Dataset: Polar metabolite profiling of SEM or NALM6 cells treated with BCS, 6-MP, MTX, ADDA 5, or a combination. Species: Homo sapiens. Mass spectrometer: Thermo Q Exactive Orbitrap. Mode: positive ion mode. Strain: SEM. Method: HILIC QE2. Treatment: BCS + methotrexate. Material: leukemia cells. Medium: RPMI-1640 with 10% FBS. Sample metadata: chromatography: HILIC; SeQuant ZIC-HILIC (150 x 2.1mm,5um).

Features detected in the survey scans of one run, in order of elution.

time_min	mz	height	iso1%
6.25	154.114	1.2e5	-
6.25	228.232	1.2e5	-
6.25	180.087	1.1e5	-
6.25	123.040	1.1e5	-
6.28	131.082	1.1e6	-
6.28	140.044	5.2e5	-
6.28	137.045	4.9e5	-
6.28	283.092	3.2e5	-
6.28	264.107	3.0e5	-
6.28	118.065	2.9e5	-
6.28	217.090	2.2e5	-
6.28	137.035	2.2e5	-
6.28	155.075	1.7e5	-
6.28	240.050	1.6e5	-
6.28	132.081	1.5e5	-
6.28	108.060	1.3e5	-
6.28	267.097	1.2e5	-
6.30	176.092	4.1e5	-
6.30	107.065	2.8e5	-
6.30	166.071	2.7e5	-
6.30	134.118	1.5e5	-
6.30	298.103	1.3e5	-
6.30	126.092	1.3e5	-
6.30	154.061	1.2e5	-
6.30	161.064	1.2e5	-
6.30	347.108	1.1e5	-
6.32	155.069	1.2e6	-
6.32	143.081	1.2e6	-
6.32	138.076	6.5e5	-
6.32	157.071	2.4e5	-
6.32	170.096	2.0e5	-
6.32	156.079	1.8e5	-
6.32	360.072	1.2e5	-
6.32	172.108	1.2e5	-
6.32	151.058	1.1e5	-
6.35	72.044	9.4e5	-
6.35	111.059	1.5e5	-
6.35	237.087	1.5e5	-
6.35	219.057	1.4e5	-
6.35	320.108	1.3e5	-
